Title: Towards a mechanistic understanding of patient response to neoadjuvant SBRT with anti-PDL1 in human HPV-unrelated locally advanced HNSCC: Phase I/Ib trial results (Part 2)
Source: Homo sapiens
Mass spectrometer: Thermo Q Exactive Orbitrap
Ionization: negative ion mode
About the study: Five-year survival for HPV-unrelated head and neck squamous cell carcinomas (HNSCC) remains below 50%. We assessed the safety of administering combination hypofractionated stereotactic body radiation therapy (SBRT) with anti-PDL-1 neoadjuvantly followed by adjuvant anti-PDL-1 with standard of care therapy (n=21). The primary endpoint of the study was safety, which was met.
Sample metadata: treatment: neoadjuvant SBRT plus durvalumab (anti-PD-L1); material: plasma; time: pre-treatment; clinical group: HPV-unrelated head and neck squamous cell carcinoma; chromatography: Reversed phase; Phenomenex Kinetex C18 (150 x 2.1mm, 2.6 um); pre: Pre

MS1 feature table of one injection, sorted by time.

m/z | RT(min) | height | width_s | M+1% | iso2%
238.067 | 0.88 | 3.3e4 | 2 | - | -
243.062 | 0.88 | 3.0e4 | 3 | - | -
214.048 | 0.88 | 3.0e4 | 2 | - | -
188.045 | 0.88 | 2.3e4 | 2 | - | -
214.069 | 0.88 | 1.8e4 | 2 | - | -
197.053 | 0.88 | 1.2e4 | 11 | - | -
118.941 | 0.88 | 9.5e3 | 14 | - | -
192.022 | 0.88 | 9.1e3 | 21 | - | -
133.013 | 0.88 | 8.7e3 | 21 | - | -
383.987 | 0.89 | 1.5e4 | 12 | - | -
250.046 | 0.89 | 1.4e4 | 2 | - | -
90.934 | 0.89 | 1.3e4 | 8 | - | -
341.999 | 0.89 | 1.3e4 | 12 | - | -
72.968 | 0.89 | 1.1e4 | 10 | - | -
351.997 | 0.89 | 9.0e3 | 22 | - | -
194.946 | 0.89 | 8.2e3 | 11 | - | -
189.002 | 0.90 | 6.7e3 | 4 | - | -
171.946 | 0.90 | 5.9e3 | 4 | - | -
99.055 | 0.91 | 7.5e3 | 5 | - | -
150.946 | 0.91 | 7.1e3 | 13 | - | -
160.060 | 0.91 | 6.5e3 | 9 | - | -
188.905 | 0.92 | 1.9e4 | 10 | - | -
131.035 | 0.92 | 9.8e3 | 4 | - | -
226.830 | 0.93 | 2.6e4 | 12 | - | -
344.005 | 0.93 | 2.5e4 | 16 | - | -
76.968 | 0.93 | 1.6e4 | 32 | - | -
76.011 | 0.93 | 6.7e3 | 7 | - | -
101.974 | 0.93 | 6.2e3 | 5 | - | -
253.809 | 0.94 | 9.4e4 | 55 | - | -
135.893 | 0.94 | 6.5e4 | 19 | - | -
160.892 | 0.94 | 3.7e4 | 55 | - | -
156.894 | 0.94 | 3.0e4 | 57 | - | -
132.899 | 0.94 | 2.9e4 | 13 | - | -
356.098 | 0.94 | 2.3e4 | 3 | - | -
161.893 | 0.94 | 2.0e4 | 55 | - | -
137.891 | 0.94 | 2.0e4 | 14 | - | -
165.055 | 0.94 | 1.8e4 | 7 | - | -
117.003 | 0.94 | 1.6e4 | 19 | - | -
161.011 | 0.94 | 1.3e4 | 29 | - | -
181.071 | 0.94 | 1.2e4 | 4 | - | -
74.992 | 0.94 | 1.1e4 | 11 | - | -
123.030 | 0.94 | 1.0e4 | 35 | - | -
178.902 | 0.94 | 9.6e3 | 9 | - | -
96.976 | 0.94 | 7.5e3 | 46 | - | -
151.039 | 0.94 | 7.4e3 | 6 | - | -
173.056 | 0.94 | 7.4e3 | 4 | - | -
119.060 | 0.94 | 6.6e3 | 5 | - | -
206.897 | 0.94 | 6.4e3 | 5 | - | -
95.979 | 0.95 | 1.1e4 | 15 | - | -
118.898 | 0.95 | 8.8e3 | 7 | - | -
90.970 | 0.95 | 1.4e4 | 13 | - | -
156.920 | 0.95 | 1.2e4 | 15 | - | -
98.965 | 0.95 | 6.0e3 | 5 | - | -
131.070 | 0.96 | 3.6e4 | 9 | - | -
132.981 | 0.96 | 1.3e4 | 15 | - | -
289.995 | 0.96 | 1.2e4 | 22 | - | -
98.972 | 0.96 | 8.1e3 | 4 | - | -
196.894 | 0.96 | 6.3e3 | 6 | - | -
116.042 | 0.96 | 5.7e3 | 4 | - | -
131.035 | 0.98 | 1.4e4 | 4 | - | -
79.016 | 0.99 | 6.4e3 | 2 | - | -
66.008 | 1.00 | 4.6e4 | 32 | - | -
127.013 | 1.00 | 2.5e4 | 51 | - | -
173.056 | 1.00 | 5.7e3 | 14 | - | -
121.014 | 1.00 | 5.6e3 | 2 | - | -
90.008 | 1.01 | 7.0e4 | 9 | - | -
295.807 | 1.01 | 3.9e4 | 54 | - | -
112.998 | 1.01 | 1.6e4 | 53 | - | -
199.097 | 1.01 | 9.7e3 | 12 | - | -
158.892 | 1.02 | 1.8e4 | 53 | - | -
159.014 | 1.02 | 1.6e4 | 24 | - | -
97.028 | 1.02 | 6.3e3 | 4 | - | -
157.061 | 1.03 | 2.2e4 | 37 | - | -
142.061 | 1.03 | 7.9e3 | 19 | - | -
352.997 | 1.03 | 6.0e3 | 13 | - | -
84.008 | 1.04 | 9.3e4 | 54 | - | -
96.019 | 1.04 | 2.2e4 | 52 | - | -
85.998 | 1.04 | 1.3e4 | 18 | - | -
111.044 | 1.04 | 7.2e3 | 6 | - | -
144.040 | 1.04 | 7.0e3 | 2 | - | -
109.998 | 1.04 | 5.9e3 | 7 | - | -
94.003 | 1.04 | 3.4e4 | 34 | - | -
146.996 | 1.04 | 7.2e3 | 9 | - | -
202.025 | 1.04 | 6.1e3 | 8 | - | -
144.998 | 1.05 | 3.4e4 | 19 | - | -
102.987 | 1.05 | 1.4e4 | 14 | - | -
203.022 | 1.05 | 8.4e3 | 33 | - | -
177.041 | 1.05 | 7.1e3 | 28 | - | -
146.071 | 1.05 | 6.9e3 | 11 | - | -
180.077 | 1.05 | 6.8e3 | 9 | - | -
168.077 | 1.05 | 6.3e3 | 6 | - | -
140.001 | 1.05 | 6.1e3 | 11 | - | -
210.900 | 1.05 | 5.0e3 | 3 | - | -
354.083 | 1.06 | 1.9e4 | 4 | - | -
194.081 | 1.06 | 1.6e4 | 7 | - | -
108.027 | 1.06 | 6.9e3 | 47 | - | -
124.998 | 1.08 | 1.0e4 | 32 | - | -
116.042 | 1.09 | 5.5e3 | 9 | - | -
154.050 | 1.09 | 5.4e3 | 8 | - | -
131.035 | 1.10 | 1.8e4 | 9 | - | -
139.014 | 1.10 | 1.0e4 | 49 | - | -
180.041 | 1.10 | 7.9e3 | 15 | - | -
144.019 | 1.10 | 7.8e3 | 25 | - | -
239.077 | 1.10 | 7.0e3 | 24 | - | -
172.993 | 1.11 | 1.2e5 | 23 | - | -
187.009 | 1.11 | 6.9e4 | 18 | - | -
96.008 | 1.11 | 6.7e4 | 53 | - | -
187.006 | 1.11 | 5.0e4 | 44 | - | -
130.982 | 1.11 | 4.1e4 | 29 | - | -
138.030 | 1.11 | 3.4e4 | 52 | - | -
123.019 | 1.11 | 3.3e4 | 53 | - | -
159.893 | 1.11 | 3.2e4 | 56 | - | -
119.024 | 1.11 | 3.2e4 | 53 | - | -
164.894 | 1.11 | 2.2e4 | 56 | - | -
126.018 | 1.11 | 1.5e4 | 53 | - | -
288.778 | 1.11 | 1.4e4 | 43 | - | -
106.927 | 1.11 | 1.3e4 | 3 | - | -
148.948 | 1.11 | 1.1e4 | 8 | - | -
194.923 | 1.11 | 8.3e3 | 6 | - | -
132.945 | 1.11 | 8.1e3 | 6 | - | -
154.946 | 1.11 | 7.6e3 | 39 | - | -
135.038 | 1.11 | 6.8e3 | 10 | - | -
159.040 | 1.11 | 6.7e3 | 14 | - | -
240.981 | 1.11 | 6.1e3 | 12 | - | -
134.071 | 1.11 | 6.0e3 | 11 | - | -
99.055 | 1.11 | 5.9e3 | 7 | - | -
128.979 | 1.11 | 5.8e3 | 5 | - | -
196.894 | 1.11 | 5.4e3 | 8 | - | -
111.038 | 1.11 | 5.3e3 | 5 | - | -
164.057 | 1.11 | 5.3e3 | 4 | - | -
156.998 | 1.11 | 5.1e3 | 6 | - | -
208.960 | 1.12 | 1.5e4 | 12 | - | -
131.045 | 1.12 | 1.3e4 | 52 | - | -
174.946 | 1.12 | 1.2e4 | 41 | - | -
189.006 | 1.12 | 1.1e4 | 24 | - | -
176.046 | 1.12 | 7.3e3 | 44 | - | -
226.965 | 1.12 | 6.7e3 | 15 | - | -
142.040 | 1.12 | 5.9e3 | 5 | - | -
246.007 | 1.13 | 5.3e4 | 5 | - | -
170.056 | 1.13 | 1.2e4 | 18 | - | -
118.013 | 1.13 | 8.9e3 | 45 | - | -
201.077 | 1.13 | 4.8e3 | 4 | - | -
182.056 | 1.13 | 1.1e4 | 50 | - | -
167.056 | 1.13 | 7.0e3 | 18 | - | -
124.014 | 1.14 | 7.2e4 | 22 | - | -
99.990 | 1.14 | 5.9e4 | 16 | - | -
97.003 | 1.14 | 5.8e4 | 30 | - | -
120.019 | 1.14 | 4.9e4 | 36 | - | -
80.000 | 1.14 | 4.8e4 | 16 | - | -
118.003 | 1.14 | 3.3e4 | 12 | - | -
109.003 | 1.14 | 3.1e4 | 22 | - | -
136.014 | 1.14 | 2.1e4 | 32 | - | -
121.998 | 1.14 | 2.0e4 | 2 | - | -
107.011 | 1.14 | 1.9e4 | 2 | - | -
147.030 | 1.14 | 1.8e4 | 29 | - | -
107.995 | 1.14 | 1.6e4 | 2 | - | -
132.019 | 1.14 | 1.5e4 | 21 | - | -
82.016 | 1.14 | 1.4e4 | 34 | - | -
121.003 | 1.14 | 1.3e4 | 16 | - | -
159.030 | 1.14 | 1.2e4 | 17 | - | -
145.014 | 1.14 | 9.8e3 | 15 | - | -
117.019 | 1.14 | 9.2e3 | 8 | - | -
148.014 | 1.14 | 8.5e3 | 12 | - | -
222.976 | 1.14 | 7.7e3 | 15 | - | -
130.013 | 1.15 | 6.9e3 | 23 | - | -
162.892 | 1.16 | 4.7e4 | 58 | - | -
152.045 | 1.16 | 3.8e4 | 51 | - | -
76.002 | 1.16 | 1.4e4 | 54 | - | -
150.888 | 1.16 | 1.3e4 | 8 | - | -
156.040 | 1.16 | 1.1e4 | 38 | - | -
123.038 | 1.16 | 8.6e3 | 43 | - | -
171.040 | 1.16 | 8.3e3 | 12 | - | -
115.002 | 1.16 | 8.3e3 | 29 | - | -
66.016 | 1.16 | 8.2e3 | 36 | - | -
210.900 | 1.16 | 8.1e3 | 36 | - | -
212.978 | 1.16 | 7.6e3 | 4 | - | -
144.044 | 1.16 | 7.3e3 | 9 | - | -
192.077 | 1.16 | 6.5e3 | 9 | - | -
146.996 | 1.16 | 6.1e3 | 8 | - | -
170.081 | 1.16 | 5.7e3 | 12 | - | -
118.927 | 1.16 | 5.2e3 | 3 | - | -
86.006 | 1.16 | 5.0e3 | 3 | - | -
147.055 | 1.16 | 4.8e3 | 5 | - | -
135.019 | 1.16 | 1.8e4 | 53 | - | -
132.945 | 1.16 | 6.8e3 | 10 | - | -
83.012 | 1.16 | 5.3e3 | 6 | - | -
185.056 | 1.17 | 4.4e3 | 4 | - | -
108.019 | 1.19 | 8.9e4 | 53 | - | -
126.030 | 1.19 | 2.8e4 | 51 | - | -
115.014 | 1.19 | 2.8e4 | 52 | - | -
150.030 | 1.19 | 2.2e4 | 52 | - | -
145.051 | 1.19 | 1.8e4 | 22 | - | -
112.003 | 1.19 | 1.5e4 | 48 | - | -
192.927 | 1.19 | 1.3e4 | 11 | - | -
83.000 | 1.19 | 1.3e4 | 45 | - | -
168.077 | 1.19 | 7.6e3 | 6 | - | -
199.097 | 1.19 | 5.8e3 | 6 | - | -
111.019 | 1.20 | 8.6e4 | 52 | - | -
72.992 | 1.20 | 7.6e4 | 54 | - | -
141.029 | 1.20 | 3.2e4 | 52 | - | -
155.045 | 1.20 | 2.4e4 | 54 | - | -
131.035 | 1.20 | 1.7e4 | 6 | - | -
194.905 | 1.20 | 1.2e4 | 50 | - | -
112.026 | 1.20 | 5.9e3 | 3 | - | -
352.997 | 1.20 | 5.0e3 | 9 | - | -
121.014 | 1.20 | 4.8e3 | 3 | - | -
173.117 | 1.20 | 4.7e3 | 2 | - | -
163.025 | 1.20 | 4.8e3 | 6 | - | -
83.995 | 1.21 | 5.9e3 | 3 | - | -
102.001 | 1.23 | 4.8e3 | 4 | - | -
169.122 | 1.24 | 5.8e3 | 6 | - | -
251.995 | 1.25 | 1.4e4 | 6 | - | -
197.042 | 1.25 | 1.1e4 | 13 | - | -
196.905 | 1.25 | 6.4e3 | 23 | - | -
196.061 | 1.26 | 6.9e3 | 11 | - | -
123.008 | 1.26 | 5.4e3 | 2 | - | -
146.937 | 1.26 | 5.3e3 | 4 | - | -
106.003 | 1.27 | 7.3e3 | 5 | - | -
172.141 | 1.27 | 5.4e3 | 4 | - | -
125.023 | 1.27 | 4.7e3 | 3 | - | -
134.023 | 1.27 | 4.6e3 | 3 | - | -
93.008 | 1.28 | 7.0e4 | 52 | - | -
98.011 | 1.28 | 1.0e4 | 34 | - | -
79.016 | 1.28 | 6.8e3 | 7 | - | -
109.998 | 1.28 | 6.3e3 | 14 | - | -
151.014 | 1.28 | 5.3e3 | 10 | - | -
202.026 | 1.28 | 4.1e3 | 4 | - | -
118.927 | 1.29 | 5.7e3 | 6 | - | -
147.055 | 1.29 | 5.3e3 | 8 | - | -
131.035 | 1.30 | 1.3e4 | 5 | - | -
192.928 | 1.31 | 1.3e4 | 7 | - | -
91.029 | 1.32 | 1.8e5 | 4 | - | -
89.924 | 1.32 | 9.1e3 | 29 | - | -
232.975 | 1.32 | 7.5e3 | 12 | - | -
222.030 | 1.32 | 7.3e3 | 14 | - | -
325.818 | 1.32 | 7.1e3 | 37 | - | -
117.044 | 1.32 | 5.5e3 | 12 | - | -
167.070 | 1.32 | 5.1e3 | 5 | - | -
144.065 | 1.32 | 4.6e3 | 5 | - | -
154.086 | 1.32 | 4.4e3 | 10 | - | -
165.041 | 1.33 | 1.9e4 | 26 | - | -
176.949 | 1.33 | 1.3e4 | 25 | - | -
168.040 | 1.33 | 1.0e4 | 44 | - | -
154.025 | 1.33 | 8.3e3 | 49 | - | -
153.055 | 1.33 | 4.4e3 | 5 | - | -
119.961 | 1.33 | 4.1e3 | 4 | - | -
147.044 | 1.34 | 3.5e4 | 13 | - | -
187.097 | 1.34 | 3.2e4 | 3 | - | -
222.976 | 1.34 | 5.2e3 | 13 | - | -
152.034 | 1.34 | 4.7e3 | 4 | - | -
131.035 | 1.34 | 1.3e4 | 4 | - | -
159.040 | 1.34 | 6.8e3 | 20 | - | -
142.040 | 1.34 | 6.0e3 | 11 | - | -
76.957 | 1.34 | 4.9e3 | 6 | - | -
115.001 | 1.35 | 7.3e3 | 10 | - | -
96.027 | 1.35 | 6.4e3 | 39 | - | -
168.077 | 1.35 | 5.9e3 | 4 | - | -
79.016 | 1.35 | 5.0e3 | 3 | - | -
173.056 | 1.35 | 4.8e3 | 5 | - | -
139.075 | 1.35 | 4.5e3 | 6 | - | -
93.019 | 1.35 | 4.3e3 | 4 | - | -
165.074 | 1.36 | 8.3e4 | 14 | - | -
178.050 | 1.36 | 6.7e4 | 7 | - | -
232.059 | 1.36 | 4.0e4 | 15 | 12 | -
204.063 | 1.36 | 1.1e4 | 18 | - | -
214.072 | 1.36 | 8.2e3 | 14 | - | -
192.022 | 1.36 | 5.7e3 | 14 | - | -
116.042 | 1.36 | 5.4e3 | 11 | - | -
86.006 | 1.37 | 6.0e3 | 24 | - | -
207.945 | 1.37 | 5.8e3 | 2 | - | -
100.014 | 1.37 | 5.1e3 | 12 | - | -
80.915 | 1.38 | 9.9e3 | 53 | - | -
76.986 | 1.39 | 5.1e4 | 38 | - | -
88.986 | 1.39 | 3.6e4 | 33 | - | -
192.927 | 1.39 | 1.7e4 | 20 | - | -
142.061 | 1.39 | 5.8e3 | 3 | - | -
102.932 | 1.39 | 5.7e3 | 8 | - | -
118.927 | 1.40 | 6.8e3 | 13 | - | -
203.092 | 1.40 | 6.2e3 | 8 | - | -
131.000 | 1.40 | 5.2e3 | 6 | - | -
144.044 | 1.41 | 6.6e3 | 12 | - | -
130.094 | 1.41 | 5.8e3 | 22 | - | -
174.889 | 1.41 | 2.9e4 | 42 | - | -
190.050 | 1.41 | 1.0e4 | 8 | - | -
264.836 | 1.41 | 8.9e3 | 37 | - | -
195.810 | 1.41 | 8.9e3 | 17 | - | -
132.944 | 1.41 | 6.8e3 | 7 | - | -
112.026 | 1.41 | 6.3e3 | 5 | - | -
192.964 | 1.41 | 6.2e3 | 6 | - | -
172.141 | 1.41 | 5.5e3 | 9 | - | -
349.004 | 1.41 | 5.3e3 | 4 | - | -
146.071 | 1.41 | 5.0e3 | 11 | - | -
147.055 | 1.41 | 4.9e3 | 3 | - | -
131.035 | 1.42 | 1.1e4 | 7 | - | -
153.867 | 1.42 | 6.1e3 | 12 | - | -
171.076 | 1.42 | 5.8e3 | 8 | - | -
156.920 | 1.42 | 5.8e3 | 15 | - | -
192.077 | 1.42 | 5.2e3 | 5 | - | -
105.959 | 1.42 | 5.1e3 | 7 | - | -
197.903 | 1.42 | 4.7e3 | 3 | - | -
130.013 | 1.43 | 6.4e3 | 21 | - | -
138.889 | 1.43 | 5.6e3 | 24 | - | -
148.039 | 1.43 | 4.3e3 | 5 | - | -
206.861 | 1.44 | 4.0e4 | 44 | - | -
132.029 | 1.44 | 2.3e4 | 51 | - | -
299.802 | 1.44 | 2.0e4 | 53 | - | -
165.836 | 1.44 | 1.3e4 | 14 | - | -
243.909 | 1.44 | 1.1e4 | 35 | - | -
115.001 | 1.44 | 9.1e3 | 18 | - | -
78.917 | 1.44 | 8.6e3 | 54 | - | -
118.931 | 1.44 | 7.4e3 | 32 | - | -
232.921 | 1.44 | 6.6e3 | 4 | - | -
207.945 | 1.44 | 5.0e3 | 4 | - | -
152.034 | 1.44 | 4.9e3 | 7 | - | -
212.979 | 1.44 | 4.2e3 | 4 | - | -
118.898 | 1.45 | 8.3e3 | 39 | - | -
98.954 | 1.45 | 8.2e3 | 51 | - | -
107.925 | 1.45 | 6.7e3 | 23 | - | -
109.998 | 1.45 | 5.6e3 | 3 | - | -
172.957 | 1.46 | 2.2e4 | 41 | - | -
181.991 | 1.46 | 1.5e4 | 7 | - | -
204.943 | 1.46 | 6.0e3 | 22 | - | -
255.087 | 1.46 | 9.0e3 | 3 | - | -
138.055 | 1.47 | 4.9e3 | 5 | - | -
76.957 | 1.48 | 4.8e3 | 5 | - | -
192.927 | 1.49 | 1.3e4 | 3 | - | -
145.024 | 1.49 | 4.3e3 | 8 | - | -
144.019 | 1.49 | 4.3e3 | 3 | - | -
219.175 | 1.49 | 4.0e3 | 4 | - | -
257.925 | 1.50 | 6.4e3 | 22 | - | -
150.001 | 1.50 | 4.5e3 | 4 | - | -
165.055 | 1.51 | 4.5e4 | 4 | - | -
73.015 | 1.51 | 3.0e4 | 39 | - | -
106.013 | 1.51 | 1.1e4 | 28 | - | -
148.918 | 1.51 | 8.5e3 | 38 | - | -
135.038 | 1.51 | 5.0e3 | 7 | - | -
162.055 | 1.51 | 4.9e3 | 4 | - | -
111.038 | 1.51 | 4.8e3 | 7 | - | -
126.934 | 1.51 | 4.6e3 | 2 | - | -
149.054 | 1.51 | 3.9e3 | 4 | - | -
182.027 | 1.51 | 1.2e4 | 9 | - | -
269.060 | 1.51 | 1.2e4 | 8 | - | -
195.065 | 1.51 | 6.4e3 | 4 | - | -
153.054 | 1.51 | 4.8e3 | 5 | - | -
226.965 | 1.51 | 4.6e3 | 6 | - | -
159.030 | 1.52 | 6.3e3 | 6 | - | -
109.998 | 1.52 | 6.2e3 | 5 | - | -
131.000 | 1.54 | 5.9e3 | 5 | - | -
151.014 | 1.54 | 5.7e3 | 11 | - | -
151.039 | 1.55 | 4.5e4 | 6 | - | -
103.002 | 1.55 | 3.9e4 | 29 | - | -
260.023 | 1.55 | 3.4e4 | 5 | - | -
197.807 | 1.55 | 1.2e4 | 13 | - | -
163.839 | 1.55 | 1.1e4 | 18 | - | -
93.033 | 1.55 | 6.8e3 | 5 | - | -
90.970 | 1.55 | 6.3e3 | 19 | - | -
146.937 | 1.55 | 5.8e3 | 6 | - | -
143.034 | 1.55 | 4.8e3 | 10 | - | -
118.950 | 1.55 | 4.7e3 | 6 | - | -
151.951 | 1.56 | 5.6e3 | 6 | - | -
377.005 | 1.56 | 4.4e3 | 7 | - | -
158.045 | 1.56 | 5.4e3 | 10 | - | -
91.930 | 1.58 | 1.3e4 | 37 | - | -
109.014 | 1.58 | 6.3e3 | 35 | - | -
188.985 | 1.60 | 5.8e4 | 6 | - | -
162.967 | 1.60 | 3.2e4 | 29 | - | -
311.071 | 1.60 | 7.0e3 | 4 | - | -
207.945 | 1.60 | 6.8e3 | 7 | - | -
224.938 | 1.60 | 5.9e3 | 4 | - | -
177.040 | 1.60 | 4.6e3 | 3 | - | -
155.001 | 1.61 | 3.6e4 | 60 | - | -
118.965 | 1.61 | 2.5e4 | 22 | - | -
140.001 | 1.61 | 6.4e3 | 19 | - | -
192.077 | 1.61 | 5.6e3 | 8 | - | -
144.073 | 1.61 | 5.2e3 | 5 | - | -
105.029 | 1.61 | 7.4e3 | 21 | - | -
152.034 | 1.61 | 5.6e3 | 8 | - | -
172.993 | 1.63 | 7.5e4 | 3 | - | -
153.029 | 1.63 | 1.4e4 | 44 | - | -
123.007 | 1.63 | 8.4e3 | 20 | - | -
171.019 | 1.63 | 7.9e3 | 45 | - | -
116.042 | 1.63 | 7.0e3 | 13 | - | -
121.941 | 1.63 | 6.0e3 | 21 | - | -
102.932 | 1.63 | 5.0e3 | 13 | - | -
88.002 | 1.64 | 5.7e4 | 45 | - | -
222.955 | 1.64 | 1.1e4 | 43 | - | -
176.969 | 1.64 | 7.3e3 | 40 | - | -
76.011 | 1.64 | 5.9e3 | 7 | - | -
97.028 | 1.64 | 6.8e3 | 37 | - | -
166.993 | 1.64 | 6.2e3 | 9 | - | -
186.113 | 1.65 | 8.8e4 | 5 | 12 | -
99.027 | 1.65 | 1.6e4 | 25 | - | -
208.939 | 1.65 | 1.1e4 | 30 | - | -
116.971 | 1.65 | 7.9e3 | 20 | - | -
159.040 | 1.65 | 6.9e3 | 4 | - | -
154.050 | 1.65 | 6.7e3 | 28 | - | -
112.026 | 1.65 | 6.1e3 | 3 | - | -
148.039 | 1.65 | 5.9e3 | 6 | - | -
162.055 | 1.65 | 5.8e3 | 5 | - | -
118.028 | 1.65 | 5.2e3 | 5 | - | -
